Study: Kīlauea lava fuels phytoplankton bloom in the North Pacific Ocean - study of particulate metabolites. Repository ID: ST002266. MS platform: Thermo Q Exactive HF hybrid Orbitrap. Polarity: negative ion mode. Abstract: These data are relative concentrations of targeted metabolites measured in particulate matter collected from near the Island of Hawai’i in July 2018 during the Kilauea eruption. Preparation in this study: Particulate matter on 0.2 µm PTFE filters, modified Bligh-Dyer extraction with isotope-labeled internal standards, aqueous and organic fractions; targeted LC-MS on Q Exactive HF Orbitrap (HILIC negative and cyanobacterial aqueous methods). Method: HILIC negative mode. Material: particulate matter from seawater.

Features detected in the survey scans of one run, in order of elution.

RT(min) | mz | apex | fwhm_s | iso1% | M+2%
1.60 | 277.1813 | 8.9e4 | 7 | - | -
1.60 | 223.1702 | 8.4e4 | 4 | - | -
1.62 | 261.0806 | 3.0e5 | 4 | - | -
1.62 | 289.1814 | 2.7e5 | 7 | - | -
1.62 | 213.1859 | 1.3e5 | 6 | - | -
1.62 | 313.1813 | 1.2e5 | 4 | - | -
1.62 | 197.1542 | 1.2e5 | 7 | - | -
1.63 | 291.1970 | 3.0e5 | 7 | - | -
1.63 | 359.2236 | 2.0e5 | 8 | - | -
1.63 | 215.1652 | 1.1e5 | 6 | - | -
1.63 | 229.1444 | 1.1e5 | 5 | - | -
1.63 | 249.1499 | 8.4e4 | 9 | - | -
1.63 | 373.2027 | 8.3e4 | 7 | - | -
1.65 | 337.2392 | 2.5e5 | 7 | - | -
1.65 | 61.0270 | 2.1e5 | 107 | - | -
1.65 | 307.1920 | 1.9e5 | 7 | - | -
1.65 | 257.0062 | 1.9e5 | 5 | - | -
1.65 | 401.0882 | 1.7e5 | 5 | - | -
1.65 | 265.1813 | 1.7e5 | 7 | - | -
1.65 | 305.1762 | 1.6e5 | 9 | - | -
1.65 | 291.0813 | 1.1e5 | 7 | - | -
1.65 | 363.1819 | 7.6e4 | 13 | - | -
1.65 | 163.0610 | 6.5e4 | 5 | - | -
1.66 | 375.2185 | 1.7e5 | 13 | - | -
1.66 | 227.7685 | 1.4e5 | 25 | - | -
1.66 | 315.1969 | 1.2e5 | 10 | - | -
1.66 | 201.1491 | 9.2e4 | 6 | - | -
1.68 | 285.2077 | 2.9e5 | 8 | - | -
1.68 | 107.0353 | 2.3e5 | 7 | - | -
1.68 | 263.1655 | 1.5e5 | 7 | - | -
1.68 | 335.2235 | 1.5e5 | 9 | - | -
1.68 | 247.1342 | 1.3e5 | 4 | - | -
1.69 | 311.1870 | 2.5e5 | 6 | - | -
1.69 | 187.1334 | 1.6e5 | 7 | - | -
1.69 | 391.2135 | 1.3e5 | 10 | - | -
1.69 | 98.0236 | 1.0e5 | 20 | - | -
1.69 | 389.1975 | 6.9e4 | 9 | - | -
1.69 | 211.2816 | 5.8e4 | 7 | - | -
1.71 | 253.1449 | 1.8e5 | 7 | - | -
1.71 | 61.0275 | 1.6e5 | 11 | - | -
1.71 | 212.0161 | 1.3e5 | 5 | - | -
1.71 | 169.1226 | 1.1e5 | 8 | - | -
1.71 | 213.1496 | 9.7e4 | 7 | - | -
1.72 | 60.9667 | 1.6e5 | 32 | - | -
1.72 | 72.9919 | 8.2e4 | 11 | - | -
1.72 | 323.1868 | 8.0e4 | 9 | - | -
1.72 | 79.9562 | 7.7e4 | 23 | - | -
1.72 | 136.8908 | 6.7e4 | 11 | - | -
1.74 | 209.0947 | 1.6e5 | 4 | - | -
1.74 | 169.0864 | 1.2e5 | 4 | - | -
1.74 | 60.9738 | 1.0e5 | 6 | - | -
1.74 | 211.1336 | 6.9e4 | 14 | - | -
1.76 | 165.0402 | 1.7e5 | 6 | - | -
1.76 | 309.2077 | 1.5e5 | 15 | - | -
1.76 | 165.0915 | 1.4e5 | 5 | - | -
1.77 | 173.1178 | 3.2e5 | 6 | - | -
1.77 | 347.1871 | 1.7e5 | 16 | - | -
1.77 | 365.1978 | 1.7e5 | 11 | - | -
1.77 | 175.0880 | 1.4e5 | 5 | - | -
1.77 | 155.1071 | 1.0e5 | 8 | - | -
1.77 | 164.0347 | 7.7e4 | 8 | - | -
1.77 | 277.1448 | 6.4e4 | 7 | - | -
1.77 | 221.1183 | 6.3e4 | 4 | - | -
1.79 | 221.0819 | 2.4e5 | 6 | - | -
1.79 | 96.9686 | 6.5e4 | 8 | - | -
1.80 | 279.1242 | 1.4e5 | 8 | - | -
1.80 | 89.0417 | 1.4e5 | 5 | - | -
1.80 | 125.8990 | 1.3e5 | 14 | - | -
1.80 | 227.7653 | 1.3e5 | 33 | - | -
1.80 | 201.1494 | 1.0e5 | 5 | - | -
1.80 | 174.9542 | 8.9e4 | 10 | - | -
1.80 | 117.0910 | 8.5e4 | 11 | - | -
1.82 | 123.9011 | 3.2e5 | 37 | - | -
1.82 | 60.9566 | 2.1e5 | 39 | - | -
1.82 | 199.1336 | 1.5e5 | 10 | - | -
1.82 | 305.0823 | 1.2e5 | 10 | - | -
1.84 | 162.0250 | 2.1e5 | 7 | - | -
1.84 | 207.1025 | 2.0e5 | 6 | - | -
1.84 | 238.8702 | 8.2e4 | 6 | - | -
1.85 | 86.0236 | 9.1e4 | 6 | - | -
1.87 | 194.9397 | 9.9e4 | 24 | - | -
1.87 | 206.0464 | 9.0e4 | 25 | - | -
1.88 | 141.0005 | 2.8e5 | 14 | - | -
1.88 | 159.1020 | 1.7e5 | 5 | - | -
1.88 | 61.0359 | 1.6e5 | 18 | - | -
1.88 | 148.1124 | 1.0e5 | 32 | - | -
1.88 | 407.2081 | 8.7e4 | 9 | - | -
1.88 | 265.1084 | 8.0e4 | 5 | - | -
1.88 | 196.9032 | 7.3e4 | 10 | - | -
1.90 | 283.6379 | 1.5e5 | 271 | - | -
1.90 | 96.9838 | 1.3e5 | 13 | - | -
1.90 | 381.1922 | 1.1e5 | 19 | - | -
1.90 | 61.0095 | 1.1e5 | 18 | - | -
1.90 | 211.2817 | 1.1e5 | 70 | - | -
1.90 | 283.6291 | 1.0e5 | 76 | - | -
1.90 | 281.2490 | 7.9e4 | 8 | - | -
1.90 | 117.0184 | 7.7e4 | 5 | - | -
1.90 | 192.9108 | 7.7e4 | 12 | - | -
1.91 | 277.1561 | 1.6e5 | 9 | - | -
1.91 | 227.7637 | 1.4e5 | 5 | - | -
1.91 | 165.0187 | 1.3e5 | 11 | - | -
1.91 | 141.0912 | 8.9e4 | 10 | - | -
1.93 | 61.0169 | 2.7e5 | 6 | - | -
1.93 | 160.0836 | 1.4e5 | 5 | - | -
1.93 | 325.1853 | 8.4e4 | 20 | - | -
1.95 | 349.2026 | 2.7e5 | 7 | - | -
1.95 | 187.9672 | 2.2e5 | 5 | - | -
1.95 | 185.1177 | 1.6e5 | 8 | - | -
1.95 | 189.9643 | 8.2e4 | 6 | - | -
1.95 | 111.0441 | 7.3e4 | 8 | - | -
1.95 | 169.0864 | 6.2e4 | 8 | - | -
1.96 | 243.1715 | 2.7e5 | 9 | - | -
1.96 | 217.9781 | 1.4e5 | 4 | - | -
1.96 | 160.9108 | 1.3e5 | 10 | - | -
1.96 | 233.1545 | 9.7e4 | 31 | - | -
1.96 | 329.2335 | 8.4e4 | 5 | - | -
1.98 | 222.7913 | 6.5e4 | 7 | - | -
1.99 | 201.1493 | 1.7e5 | 6 | - | -
1.99 | 60.9741 | 9.6e4 | 16 | - | -
1.99 | 169.8334 | 7.5e4 | 21 | - | -
2.01 | 177.0485 | 2.5e5 | 6 | - | -
2.01 | 209.1183 | 1.4e5 | 6 | - | -
2.01 | 61.0100 | 1.1e5 | 9 | - | -
2.01 | 117.0911 | 1.1e5 | 42 | - | -
2.01 | 135.0350 | 7.1e4 | 13 | - | -
2.02 | 297.1233 | 2.2e5 | 7 | - | -
2.02 | 155.9462 | 7.9e4 | 12 | - | -
2.02 | 206.1629 | 7.0e4 | 8 | - | -
2.04 | 112.9846 | 1.3e5 | 10 | - | -
2.04 | 61.0037 | 9.4e4 | 8 | - | -
2.04 | 181.0866 | 8.1e4 | 7 | - | -
2.06 | 145.0862 | 3.3e5 | 6 | - | -
2.06 | 213.9637 | 3.3e5 | 6 | - | -
2.06 | 341.1133 | 1.5e5 | 8 | - | -
2.06 | 173.1178 | 1.4e5 | 4 | - | -
2.06 | 212.0168 | 9.5e4 | 9 | - | -
2.06 | 295.1194 | 9.0e4 | 8 | - | -
2.07 | 219.0598 | 3.2e5 | 9 | - | -
2.07 | 273.0345 | 1.4e5 | 7 | - | -
2.07 | 60.9670 | 1.3e5 | 9 | - | -
2.07 | 265.1483 | 1.1e5 | 34 | - | -
2.07 | 96.9837 | 1.1e5 | 42 | - | -
2.07 | 192.9110 | 1.0e5 | 6 | - | -
2.09 | 60.8694 | 3.1e5 | 14 | - | -
2.09 | 167.0570 | 2.8e5 | 505 | - | -
2.09 | 263.1407 | 1.1e5 | 9 | - | -
2.10 | 207.0594 | 1.4e5 | 6 | - | -
2.10 | 157.0115 | 9.1e4 | 12 | - | -
2.12 | 136.9905 | 1.1e5 | 5 | - | -
2.12 | 89.0232 | 9.8e4 | 16 | - | -
2.12 | 238.1087 | 9.1e4 | 16 | - | -
2.12 | 311.1693 | 8.8e4 | 5 | - | -
2.12 | 428.8374 | 6.3e4 | 7 | - | -
2.13 | 141.0002 | 2.3e5 | 5 | - | -
2.13 | 165.0402 | 2.0e5 | 5 | - | -
2.13 | 451.3299 | 1.5e5 | 7 | - | -
2.13 | 514.3253 | 1.4e5 | 7 | - | -
2.13 | 61.9981 | 1.3e5 | 12 | - | -
2.13 | 99.0076 | 1.3e5 | 5 | - | -
2.13 | 487.3064 | 1.1e5 | 7 | - | -
2.13 | 333.1118 | 9.8e4 | 5 | - | -
2.13 | 250.1451 | 9.6e4 | 40 | - | -
2.13 | 205.1082 | 8.4e4 | 6 | - | -
2.15 | 107.0352 | 2.5e5 | 6 | - | -
2.15 | 199.0067 | 1.5e5 | 5 | - | -
2.15 | 60.9789 | 1.3e5 | 11 | - | -
2.15 | 210.9318 | 5.6e4 | 6 | - | -
2.18 | 137.0236 | 2.9e5 | 4 | - | -
2.18 | 109.0397 | 1.5e5 | 7 | - | -
2.18 | 228.1602 | 1.4e5 | 4 | - | -
2.18 | 187.1336 | 8.6e4 | 4 | - | -
2.18 | 281.2490 | 8.0e4 | 18 | - | -
2.19 | 154.0866 | 1.8e5 | 14 | - | -
2.19 | 129.0548 | 1.3e5 | 14 | - | -
2.21 | 367.2131 | 2.4e5 | 8 | - | -
2.21 | 175.0970 | 1.7e5 | 5 | - | -
2.21 | 300.1930 | 1.4e5 | 8 | - | -
2.21 | 230.9866 | 6.2e4 | 8 | - | -
2.22 | 87.0076 | 1.1e5 | 33 | - | -
2.22 | 107.0492 | 7.4e4 | 10 | - | -
2.24 | 325.0592 | 3.1e5 | 4 | - | -
2.24 | 134.8643 | 2.9e5 | 5 | - | -
2.24 | 75.9610 | 2.6e5 | 4 | - | -
2.24 | 75.9892 | 2.5e5 | 4 | - | -
2.24 | 151.0393 | 2.1e5 | 7 | - | -
2.24 | 360.2400 | 1.7e5 | 4 | - | -
2.24 | 189.1128 | 1.6e5 | 4 | - | -
2.25 | 215.1398 | 2.2e5 | 3 | - | -
2.25 | 205.0437 | 2.1e5 | 4 | - | -
2.25 | 143.0705 | 1.8e5 | 5 | - | -
2.25 | 178.8147 | 1.7e5 | 5 | - | -
2.25 | 281.1399 | 1.2e5 | 4 | - | -
2.25 | 136.8620 | 1.1e5 | 4 | - | -
2.27 | 357.2149 | 3.1e5 | 3 | - | -
2.27 | 193.0865 | 2.8e5 | 4 | - | -
2.27 | 177.0486 | 2.1e5 | 4 | - | -
2.27 | 173.0815 | 1.9e5 | 3 | - | -
2.27 | 235.1086 | 1.9e5 | 4 | - | -
2.27 | 383.2081 | 1.6e5 | 4 | - | -
2.27 | 159.1019 | 1.4e5 | 9 | - | -
2.27 | 169.0864 | 1.3e5 | 10 | - | -
2.27 | 199.0972 | 1.3e5 | 5 | - | -
2.27 | 185.0816 | 1.3e5 | 7 | - | -
2.27 | 187.0971 | 1.2e5 | 7 | - | -
2.27 | 171.0659 | 1.1e5 | 13 | - | -
2.27 | 227.0927 | 8.8e4 | 6 | - | -
2.27 | 115.0391 | 8.6e4 | 15 | - | -
2.27 | 140.0708 | 6.3e4 | 13 | - | -
2.28 | 447.1094 | 3.2e5 | 5 | - | -
2.28 | 103.0390 | 2.2e5 | 97 | - | -
2.28 | 346.8723 | 1.5e5 | 31 | - | -
2.28 | 135.0806 | 1.2e5 | 4 | - | -
2.28 | 179.0709 | 1.2e5 | 5 | - | -
2.28 | 197.0817 | 9.3e4 | 11 | - | -
2.28 | 231.1349 | 7.8e4 | 13 | - | -
2.30 | 400.1984 | 1.2e5 | 4 | - | -
2.30 | 61.0095 | 1.2e5 | 16 | - | -
2.30 | 406.1116 | 1.1e5 | 4 | - | -
2.30 | 212.0164 | 7.0e4 | 8 | - | -
2.30 | 157.0501 | 6.3e4 | 10 | - | -
2.31 | 212.0218 | 1.8e5 | 14 | - | -
2.31 | 237.8713 | 1.5e5 | 12 | - | -
2.31 | 368.9894 | 1.5e5 | 11 | - | -
2.31 | 348.8701 | 1.4e5 | 18 | - | -
2.31 | 132.0563 | 1.3e5 | 7 | - | -
2.31 | 72.9919 | 8.8e4 | 65 | - | -
2.31 | 226.1086 | 8.2e4 | 12 | - | -
2.33 | 195.9055 | 2.4e5 | 105 | - | -
2.33 | 132.9834 | 7.8e4 | 22 | - | -
2.34 | 90.9702 | 3.1e5 | 36 | - | -
2.34 | 240.8709 | 2.6e5 | 13 | - | -
2.34 | 242.8732 | 1.2e5 | 11 | - | -
2.34 | 60.9748 | 8.2e4 | 5 | - | -
2.34 | 233.1545 | 8.1e4 | 9 | - | -
2.34 | 162.8929 | 5.7e4 | 7 | - | -
2.34 | 96.9686 | 5.6e4 | 13 | - | -
2.34 | 239.1067 | 5.4e4 | 6 | - | -
2.36 | 169.0080 | 1.7e5 | 12 | - | -
2.36 | 272.8837 | 1.6e5 | 41 | - | -
2.36 | 107.0352 | 1.6e5 | 5 | - | -
2.36 | 236.8706 | 9.1e4 | 17 | - | -
2.37 | 218.0683 | 1.3e5 | 16 | - | -
2.37 | 234.8722 | 1.2e5 | 17 | - | -
2.37 | 118.9259 | 1.0e5 | 73 | - | -
2.37 | 213.0137 | 1.0e5 | 16 | - | -
2.37 | 156.9432 | 7.4e4 | 22 | - | -
2.39 | 268.0715 | 1.8e5 | 19 | - | -
2.39 | 60.9670 | 1.4e5 | 16 | - | -
2.39 | 238.8701 | 1.4e5 | 15 | - | -
2.39 | 76.9902 | 1.2e5 | 27 | - | -
2.40 | 168.0495 | 2.5e5 | 202 | - | -
2.40 | 60.9570 | 1.6e5 | 17 | - | -
2.40 | 140.9647 | 7.6e4 | 15 | - | -
2.40 | 101.0233 | 6.7e4 | 5 | - | -
2.45 | 60.9475 | 2.0e5 | 51 | - | -
2.45 | 61.0360 | 1.4e5 | 13 | - | -
2.45 | 61.0102 | 1.2e5 | 14 | - | -
2.45 | 227.7584 | 1.2e5 | 18 | - | -
2.45 | 60.9776 | 8.3e4 | 13 | - | -
2.48 | 192.9109 | 1.0e5 | 31 | - | -
2.48 | 128.0343 | 6.9e4 | 19 | - | -
2.49 | 239.1130 | 6.7e4 | 20 | - | -
2.51 | 61.0274 | 1.7e5 | 8 | - | -
2.51 | 84.0079 | 1.6e5 | 8 | - | -
2.51 | 210.9318 | 1.3e5 | 6 | - | -
2.51 | 132.8670 | 8.6e4 | 14 | - | -
2.51 | 310.9027 | 7.9e4 | 12 | - | -
2.51 | 115.0390 | 7.4e4 | 21 | - | -
2.51 | 212.8725 | 7.2e4 | 13 | - | -
2.51 | 135.0350 | 5.4e4 | 7 | - | -
2.52 | 222.9698 | 7.4e4 | 14 | - | -
2.52 | 338.9098 | 7.3e4 | 11 | - | -
2.54 | 238.1087 | 9.6e4 | 14 | - | -
2.54 | 148.9613 | 4.8e4 | 6 | - | -
2.56 | 60.9666 | 1.3e5 | 17 | - | -
2.56 | 357.0624 | 1.2e5 | 16 | - | -
2.56 | 221.0680 | 9.8e4 | 25 | - | -
2.56 | 117.0184 | 5.4e4 | 6 | - | -
2.57 | 102.0549 | 1.1e5 | 27 | - | -
2.57 | 168.0409 | 5.5e4 | 6 | - | -
2.59 | 61.0359 | 1.3e5 | 19 | - | -
2.59 | 174.9541 | 1.2e5 | 23 | - | -
2.59 | 61.0044 | 9.7e4 | 13 | - | -
2.60 | 79.9562 | 1.1e5 | 39 | - | -
2.60 | 366.0360 | 8.0e4 | 21 | - | -
2.60 | 246.0577 | 6.8e4 | 8 | - | -
2.62 | 117.9276 | 2.9e5 | 9 | - | -
2.62 | 235.9538 | 8.9e4 | 20 | - | -
2.62 | 212.9374 | 7.0e4 | 23 | - | -
2.65 | 196.0263 | 9.2e4 | 9 | - | -
2.66 | 206.1629 | 6.0e4 | 7 | - | -
2.66 | 127.8964 | 5.6e4 | 8 | - | -
2.68 | 129.0911 | 7.1e4 | 11 | - | -
2.70 | 241.0832 | 1.3e5 | 33 | - | -
2.70 | 60.9792 | 1.1e5 | 17 | - | -
2.71 | 428.8373 | 6.3e4 | 11 | - | -
2.74 | 206.0464 | 9.9e4 | 29 | - | -
2.76 | 235.9538 | 1.0e5 | 29 | - | -
2.76 | 196.9032 | 8.2e4 | 28 | - | -
2.77 | 277.0601 | 1.5e5 | 29 | - | -
2.77 | 227.7546 | 1.1e5 | 20 | - | -
2.77 | 238.1088 | 8.6e4 | 18 | - | -
2.77 | 157.0863 | 6.9e4 | 15 | - | -
2.79 | 61.0091 | 8.5e4 | 16 | - | -
2.80 | 60.9738 | 1.4e5 | 45 | - | -
2.80 | 562.8744 | 1.3e5 | 15 | - | -
2.80 | 61.9981 | 1.1e5 | 9 | - | -
2.80 | 311.1693 | 1.1e5 | 12 | - | -
2.80 | 426.8397 | 8.6e4 | 5 | - | -
2.80 | 239.1131 | 5.9e4 | 14 | - | -
2.82 | 125.8990 | 1.2e5 | 29 | - | -
2.84 | 117.9277 | 2.8e5 | 144 | - | -
2.85 | 109.0397 | 9.5e4 | 8 | - | -
2.85 | 169.8333 | 5.8e4 | 13 | - | -
2.88 | 61.0094 | 1.2e5 | 24 | - | -
2.88 | 238.8699 | 5.8e4 | 6 | - | -
2.90 | 60.9746 | 1.2e5 | 18 | - | -
2.91 | 61.0361 | 1.4e5 | 18 | - | -
2.91 | 171.1021 | 7.9e4 | 8 | - | -
2.95 | 196.0263 | 8.8e4 | 10 | - | -
2.95 | 165.0186 | 5.8e4 | 8 | - | -
2.96 | 74.9926 | 3.1e5 | 11 | - | -
2.96 | 99.0076 | 8.4e4 | 23 | - | -
2.96 | 132.8669 | 8.2e4 | 36 | - | -
2.98 | 154.9979 | 8.1e4 | 8 | - | -
2.99 | 562.8748 | 1.3e5 | 21 | - | -
2.99 | 61.0099 | 1.2e5 | 29 | - | -
2.99 | 79.9562 | 9.9e4 | 20 | - | -
2.99 | 169.8334 | 6.4e4 | 7 | - | -
3.01 | 366.0356 | 6.5e4 | 7 | - | -
3.04 | 240.8708 | 7.6e4 | 23 | - | -
3.04 | 86.0236 | 6.8e4 | 16 | - | -
3.05 | 122.0319 | 6.4e4 | 11 | - | -
3.05 | 98.9547 | 5.7e4 | 9 | - | -
3.07 | 123.9011 | 2.5e5 | 78 | - | -
3.07 | 61.0046 | 9.3e4 | 34 | - | -
3.07 | 138.0188 | 9.1e4 | 37 | - | -
3.07 | 105.9349 | 6.2e4 | 14 | - | -
3.07 | 157.0117 | 5.4e4 | 8 | - | -
3.09 | 60.9736 | 1.3e5 | 15 | - | -
3.10 | 96.9838 | 1.0e5 | 9 | - | -
3.10 | 212.8727 | 8.5e4 | 4 | - | -
3.10 | 194.9396 | 8.4e4 | 49 | - | -
3.10 | 101.0233 | 7.1e4 | 11 | - | -
3.12 | 357.0623 | 6.8e4 | 13 | - | -
3.13 | 60.9668 | 1.4e5 | 12 | - | -
3.15 | 61.0274 | 1.9e5 | 10 | - | -
3.15 | 60.9566 | 1.9e5 | 59 | - | -
3.16 | 192.9807 | 1.1e5 | 10 | - | -
3.16 | 325.1849 | 8.7e4 | 14 | - | -
3.16 | 311.1691 | 7.8e4 | 14 | - | -
3.18 | 61.0170 | 2.2e5 | 8 | - | -
3.18 | 209.0453 | 1.6e5 | 10 | - | -
3.18 | 174.9542 | 1.2e5 | 41 | - | -
3.18 | 206.0465 | 8.5e4 | 28 | - | -
3.18 | 117.0184 | 7.1e4 | 32 | - | -
3.18 | 226.1085 | 6.2e4 | 11 | - | -
3.20 | 168.0408 | 9.9e4 | 25 | - | -
3.20 | 187.1081 | 6.4e4 | 9 | - | -
3.21 | 218.0682 | 9.3e4 | 23 | - | -
3.21 | 115.0391 | 8.9e4 | 20 | - | -
3.23 | 210.9316 | 1.1e5 | 13 | - | -
3.23 | 292.8922 | 7.1e4 | 4 | - | -
3.26 | 60.9758 | 1.0e5 | 7 | - | -
3.26 | 98.0236 | 8.8e4 | 12 | - | -
3.26 | 222.9697 | 5.7e4 | 7 | - | -
3.28 | 227.7560 | 1.2e5 | 7 | - | -
3.28 | 140.0095 | 8.4e4 | 21 | - | -
3.29 | 137.0267 | 8.2e4 | 9 | - | -
3.29 | 76.9902 | 7.0e4 | 5 | - | -
3.31 | 366.0356 | 7.6e4 | 8 | - | -
3.32 | 74.9926 | 3.3e5 | 51 | - | -
3.32 | 60.9789 | 1.2e5 | 20 | - | -
3.32 | 129.0547 | 9.0e4 | 39 | - | -
3.34 | 283.6294 | 9.0e4 | 129 | - | -
3.34 | 72.9920 | 8.4e4 | 12 | - | -
3.34 | 157.0116 | 6.1e4 | 11 | - | -
3.35 | 194.9964 | 1.2e5 | 12 | - | -
3.35 | 113.0233 | 5.5e4 | 7 | - | -
3.37 | 227.7511 | 1.3e5 | 18 | - | -
3.37 | 96.9838 | 8.6e4 | 13 | - | -
3.37 | 233.1545 | 7.4e4 | 14 | - | -
3.37 | 156.9433 | 6.8e4 | 8 | - | -
3.40 | 61.0269 | 2.0e5 | 48 | - | -
3.40 | 61.0361 | 1.2e5 | 19 | - | -
3.40 | 184.0069 | 1.1e5 | 69 | - | -
3.40 | 79.9562 | 9.0e4 | 22 | - | -
3.42 | 60.8694 | 3.2e5 | 11 | - | -
3.42 | 168.9988 | 1.0e5 | 17 | - | -
3.42 | 87.0076 | 7.0e4 | 18 | - | -
3.43 | 238.1088 | 9.7e4 | 25 | - | -
3.43 | 126.9520 | 6.7e4 | 5 | - | -
3.45 | 126.9041 | 1.2e5 | 12 | - | -
3.45 | 140.9647 | 5.5e4 | 8 | - | -
3.47 | 196.9102 | 2.7e5 | 11 | - | -
3.47 | 221.0681 | 1.2e5 | 18 | - | -
3.47 | 240.8708 | 7.8e4 | 15 | - | -
3.47 | 132.9834 | 5.6e4 | 12 | - | -
3.48 | 187.1084 | 8.3e4 | 15 | - | -
3.48 | 124.9905 | 6.9e4 | 9 | - | -
